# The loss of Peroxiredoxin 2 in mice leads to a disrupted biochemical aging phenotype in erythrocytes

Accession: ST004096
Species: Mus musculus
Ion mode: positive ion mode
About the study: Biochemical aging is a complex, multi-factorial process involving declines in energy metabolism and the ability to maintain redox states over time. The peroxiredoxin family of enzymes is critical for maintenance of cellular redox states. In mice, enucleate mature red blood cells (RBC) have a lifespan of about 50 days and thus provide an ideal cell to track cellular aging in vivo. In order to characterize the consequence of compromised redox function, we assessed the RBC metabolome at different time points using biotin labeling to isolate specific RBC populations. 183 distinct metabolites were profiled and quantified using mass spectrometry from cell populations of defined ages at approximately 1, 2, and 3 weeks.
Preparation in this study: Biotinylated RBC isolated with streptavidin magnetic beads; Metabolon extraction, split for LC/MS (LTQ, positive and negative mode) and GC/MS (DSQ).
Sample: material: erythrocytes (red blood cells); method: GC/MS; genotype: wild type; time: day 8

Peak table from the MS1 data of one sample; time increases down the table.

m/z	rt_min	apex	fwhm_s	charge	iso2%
161.3	16.43	6.8e4	3	-	-
356.0	16.43	7.3e4	1	-	-
402.1	16.43	6.6e4	1	-	-
96.9	16.43	9.0e4	1	-	-
354.5	16.43	8.0e4	2	-	-
87.2	16.43	6.1e4	1	-	-
179.0	16.44	9.1e4	1	-	-
299.1	16.44	7.0e4	1	-	-
269.2	16.44	6.9e4	5	-	-
203.2	16.44	6.9e4	1	-	-
132.8	16.44	2.2e5	1	-	-
206.0	16.45	2.0e5	5	-	-
205.0	16.45	1.8e5	5	-	-
194.1	16.45	8.1e4	2	-	-
253.1	16.45	7.5e4	4	-	-
117.0	16.45	6.1e4	4	-	-
357.3	16.45	6.1e4	4	-	-
324.7	16.46	1.3e5	1	-	-
268.1	16.46	7.9e4	5	-	-
339.3	16.46	6.8e4	4	-	-
135.0	16.47	1.2e5	2	-	-
77.8	16.47	6.8e4	2	-	-
78.2	16.47	7.4e4	1	-	-
222.0	16.47	6.4e4	2	-	-
357.0	16.47	6.1e4	2	-	-
279.4	16.48	6.6e4	1	-	-
345.3	16.48	6.1e4	2	-	-
250.2	16.48	6.0e4	2	-	-
204.6	16.48	1.1e5	2	-	-
72.3	16.48	2.3e5	3	-	-
210.2	16.48	9.2e4	4	-	-
324.3	16.48	6.7e4	3	-	-
119.0	16.49	9.5e4	3	-	-
248.7	16.49	7.1e4	3	-	-
197.1	16.49	6.0e4	2	-	-
430.3	16.49	7.9e4	2	-	-
134.3	16.49	7.1e4	2	-	-
399.1	16.50	7.3e4	1	-	-
280.2	16.51	1.2e5	4	-	-
343.1	16.51	1.7e5	2	-	-
503.4	16.51	6.0e4	3	1	-
72.0	16.52	1.4e5	2	-	-
194.0	16.52	7.9e4	1	-	-
266.2	16.52	7.7e4	4	-	-
148.9	16.52	8.9e4	2	-	-
344.1	16.52	6.9e4	1	-	-
489.2	16.53	6.4e4	2	-	-
190.2	16.53	5.9e4	5	-	-
280.6	16.53	2.7e5	2	-	-
311.2	16.53	9.6e4	1	-	-
189.1	16.53	8.3e4	1	-	-
219.2	16.53	6.0e4	2	-	-
146.6	16.54	2.2e5	2	-	-
265.1	16.54	1.3e5	15	-	-
132.3	16.54	7.4e4	1	-	-
250.7	16.54	7.0e4	4	-	-
253.2	16.55	7.4e4	2	-	-
204.2	16.55	9.6e4	4	-	-
103.0	16.55	9.3e4	1	-	-
145.2	16.55	8.7e4	1	-	-
163.0	16.55	8.0e4	1	-	-
431.2	16.55	6.6e4	5	-	-
135.3	16.55	6.0e4	1	-	-
191.9	16.55	1.0e5	3	-	-
340.3	16.55	9.6e4	4	-	-
135.1	16.56	1.1e5	2	-	-
95.2	16.56	9.3e4	2	-	-
268.1	16.57	8.8e4	3	-	-
339.8	16.57	7.8e4	2	-	-
165.1	16.57	6.4e4	2	-	-
269.2	16.57	6.1e4	3	-	-
415.0	16.58	1.1e5	2	-	-
295.1	16.58	8.6e4	2	-	-
97.2	16.58	7.7e4	3	-	-
211.1	16.58	6.4e4	2	-	-
326.1	16.58	9.1e4	3	-	-
204.7	16.59	9.3e4	3	-	-
57.1	16.59	6.3e4	1	-	-
328.1	16.59	7.7e4	2	-	-
134.7	16.59	6.2e4	1	-	-
280.1	16.60	9.6e4	2	-	-
253.2	16.60	6.3e4	1	-	-
146.3	16.60	2.0e5	2	-	-
133.4	16.60	1.0e5	1	-	-
324.5	16.60	1.0e5	2	-	-
195.1	16.60	6.1e4	4	-	-
190.1	16.61	8.7e4	1	-	-
399.2	16.61	7.3e4	1	-	-
401.1	16.61	7.1e4	2	1	-
97.0	16.62	9.1e4	1	-	-
163.1	16.62	7.3e4	4	-	-
149.1	16.63	1.1e5	2	-	-
119.2	16.63	9.1e4	1	-	-
193.8	16.63	6.3e4	2	-	-
77.0	16.63	1.3e5	2	-	-
204.2	16.63	7.9e4	6	-	-
177.1	16.64	1.2e5	2	-	-
162.8	16.64	9.9e4	0	-	-
253.1	16.64	6.2e4	3	-	-
59.1	16.64	1.1e5	7	-	-
